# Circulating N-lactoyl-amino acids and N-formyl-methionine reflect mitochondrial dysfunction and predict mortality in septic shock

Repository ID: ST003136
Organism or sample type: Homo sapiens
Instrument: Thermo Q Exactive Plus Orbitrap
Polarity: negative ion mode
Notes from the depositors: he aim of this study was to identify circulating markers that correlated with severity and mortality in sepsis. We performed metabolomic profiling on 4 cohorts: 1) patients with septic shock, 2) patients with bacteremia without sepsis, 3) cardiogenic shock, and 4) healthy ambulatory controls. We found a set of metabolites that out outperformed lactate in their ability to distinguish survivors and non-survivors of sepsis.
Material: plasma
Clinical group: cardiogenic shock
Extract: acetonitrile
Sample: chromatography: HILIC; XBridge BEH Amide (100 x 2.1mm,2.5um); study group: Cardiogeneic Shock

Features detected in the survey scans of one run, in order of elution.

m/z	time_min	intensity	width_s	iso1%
868.925	6.22	1.9e5	17	-
763.462	6.22	1.9e5	9	-
741.005	6.22	1.9e5	7	-
331.000	6.22	1.8e5	8	-
802.954	6.22	1.8e5	21	-
292.011	6.22	1.7e5	13	-
786.922	6.22	1.3e5	10	-
247.094	6.22	1.2e5	8	-
942.998	6.22	1.1e5	10	-
450.980	6.24	6.2e5	23	-
639.956	6.24	3.5e5	14	-
81.991	6.24	3.3e5	32	-
815.944	6.24	2.5e5	17	-
353.149	6.24	2.2e5	15	-
143.991	6.24	1.8e5	14	-
368.977	6.26	4.9e5	20	-
598.955	6.26	3.7e5	7	-
196.983	6.26	1.3e5	21	-
100.986	6.28	6.9e5	5	-
286.974	6.28	4.4e5	8	-
222.062	6.28	3.6e5	6	-
516.952	6.28	1.6e5	13	-
137.025	6.28	1.4e5	4	-
84.009	6.28	8.5e4	6	-
162.049	6.28	8.1e4	25	-
107.046	6.30	6.7e5	15	-
204.971	6.30	5.4e5	16	-
131.046	6.30	4.2e5	13	-
217.030	6.30	2.7e5	7	-
164.978	6.30	2.0e5	8	-
193.035	6.30	2.0e5	15	-
352.946	6.30	1.7e5	5	-
80.012	6.30	1.4e5	12	-
262.955	6.30	1.2e5	23	-
72.993	6.30	1.2e5	34	-
327.069	6.30	8.6e4	5	-
125.025	6.30	7.6e4	7	-
188.939	6.30	7.1e4	5	-
392.939	6.30	5.8e4	15	-
77.016	6.30	3.1e4	22	-
132.030	6.32	3.3e5	11	-
117.019	6.32	3.0e5	11	-
581.044	6.32	2.8e5	6	31
85.030	6.32	2.0e5	29	-
118.051	6.32	1.8e5	17	-
176.044	6.32	1.2e5	16	-
168.078	6.32	1.2e5	10	-
72.009	6.32	1.1e5	26	-
621.036	6.32	1.1e5	6	-
127.051	6.32	9.8e4	12	-
457.031	6.32	9.2e4	6	-
99.009	6.32	8.6e4	12	-
515.098	6.32	8.1e4	5	-
283.030	6.32	8.1e4	6	-
433.012	6.32	8.0e4	6	-
605.005	6.32	8.0e4	5	-
160.061	6.32	7.6e4	8	-
357.030	6.32	7.5e4	6	-
110.072	6.32	7.5e4	12	-
167.044	6.32	7.1e4	10	-
325.125	6.32	4.7e4	7	-
287.109	6.32	4.2e4	14	-
769.011	6.32	4.0e4	6	-
139.976	6.32	3.8e4	21	-
94.005	6.32	3.4e4	20	-
523.002	6.32	3.2e4	7	-
284.099	6.32	2.5e4	11	-
127.002	6.34	5.6e5	7	-
195.051	6.34	5.3e5	16	-
173.009	6.34	4.1e5	7	-
775.847	6.34	3.9e5	12	19
147.030	6.34	3.2e5	10	-
129.019	6.34	3.1e5	11	-
627.113	6.34	2.9e5	5	-
351.009	6.34	2.9e5	6	19
649.095	6.34	2.4e5	5	-
146.046	6.34	1.9e5	8	-
261.073	6.34	1.6e5	8	-
671.077	6.34	1.5e5	5	-
117.016	6.34	1.5e5	8	-
693.059	6.34	1.3e5	4	-
293.176	6.34	1.0e5	20	-
175.073	6.34	9.1e4	23	-
431.023	6.34	8.9e4	6	-
112.041	6.34	8.9e4	21	-
155.059	6.34	8.3e4	14	-
391.002	6.34	8.2e4	6	-
395.056	6.34	7.5e4	5	-
539.033	6.34	7.2e4	6	38
78.265	6.34	6.8e4	5	-
103.004	6.34	6.2e4	20	-
177.041	6.34	5.7e4	20	-
687.009	6.34	5.6e4	9	-
152.047	6.34	5.3e4	14	-
174.041	6.34	5.1e4	6	-
727.002	6.34	4.8e4	5	-
106.041	6.34	4.7e4	21	-
97.030	6.34	4.2e4	21	-
197.093	6.34	4.1e4	10	-
253.032	6.34	3.6e4	6	-
439.033	6.34	3.6e4	6	-
144.030	6.34	3.3e4	9	-
163.025	6.34	3.0e4	18	-
135.030	6.36	3.6e5	22	-
115.004	6.36	2.9e5	11	-
166.984	6.36	1.9e5	12	-
135.027	6.36	1.8e5	7	-
201.026	6.36	1.7e5	7	-
113.036	6.36	1.0e5	22	-
128.035	6.36	1.0e5	23	-
173.057	6.36	8.3e4	6	-
342.000	6.36	7.6e4	5	-
150.056	6.36	7.2e4	21	-
240.001	6.36	6.6e4	6	-
227.005	6.36	6.2e4	22	-
238.094	6.36	5.5e4	21	-
199.007	6.36	4.6e4	18	-
174.088	6.36	4.3e4	7	-
171.139	6.36	3.9e4	19	-
102.056	6.36	3.7e4	20	-
165.019	6.36	3.6e4	9	-
256.237	6.36	3.4e4	20	-
186.077	6.36	2.9e4	10	-
207.051	6.36	2.3e4	18	-
191.056	6.36	2.2e4	20	-
123.009	6.36	2.1e4	20	-
83.025	6.38	6.9e5	22	-
91.030	6.38	1.9e5	8	-
165.041	6.38	1.6e5	20	-
93.010	6.38	1.2e5	25	-
155.046	6.38	1.2e5	20	-
93.046	6.38	8.7e4	14	-
515.015	6.38	6.6e4	10	-
838.843	6.38	5.7e4	18	-
144.067	6.38	3.9e4	19	-
837.848	6.38	3.6e4	12	-
154.056	6.38	3.5e4	10	-
145.051	6.38	3.2e4	16	-
114.933	6.40	2.0e5	5	-
127.948	6.40	8.6e4	6	-
134.919	6.40	8.6e4	5	-
283.265	6.40	6.1e4	21	-
216.922	6.40	5.9e4	5	-
138.020	6.40	4.1e4	19	-
84.951	6.40	3.9e4	20	-
710.970	6.40	3.1e4	7	-
396.157	6.40	2.2e4	16	-
156.013	6.42	7.7e4	21	-
139.026	6.42	3.9e4	18	-
171.103	6.42	2.5e4	15	-
92.035	6.44	6.9e5	19	-
255.060	6.44	3.7e5	8	9
255.048	6.44	1.7e5	8	-
508.219	6.44	1.6e5	11	-
220.945	6.44	1.1e5	18	-
115.040	6.44	1.1e5	25	-
359.045	6.44	9.4e4	6	-
123.049	6.44	6.1e4	22	-
148.041	6.44	4.7e4	21	-
450.923	6.44	4.7e4	10	-
143.071	6.44	4.3e4	21	-
286.917	6.44	4.3e4	10	-
466.954	6.44	4.2e4	16	-
89.043	6.44	3.6e4	14	-
556.945	6.44	2.9e4	6	-
507.215	6.44	2.8e4	8	-
541.199	6.44	2.8e4	6	-
458.911	6.44	2.7e4	6	-
271.034	6.44	2.7e4	6	-
509.022	6.44	2.4e4	6	-
353.150	6.46	4.5e5	11	-
416.145	6.46	3.0e5	11	-
285.990	6.46	1.9e5	9	-
413.171	6.46	1.6e5	11	-
277.042	6.46	1.6e5	9	-
229.094	6.46	1.5e5	13	-
146.966	6.46	7.1e4	11	-
435.153	6.46	6.8e4	9	-
335.139	6.46	6.1e4	11	-
239.040	6.46	5.1e4	18	-
415.142	6.46	4.6e4	8	-
204.913	6.46	3.9e4	16	-
499.219	6.46	3.5e4	9	-
532.926	6.46	3.2e4	6	-
441.049	6.46	3.1e4	5	-
178.072	6.46	2.9e4	12	-
399.038	6.46	2.7e4	5	-
540.913	6.46	2.7e4	8	-
614.929	6.46	2.4e4	5	-
172.958	6.48	6.7e5	13	-
185.076	6.48	3.9e5	11	-
96.960	6.48	2.7e5	5	-
196.994	6.48	9.7e4	15	-
302.948	6.48	8.3e4	13	-
149.055	6.48	6.7e4	18	-
384.951	6.48	6.1e4	11	-
352.146	6.48	5.2e4	11	-
368.920	6.48	4.9e4	12	-
143.991	6.48	3.9e4	13	-
116.960	6.48	3.5e4	16	-
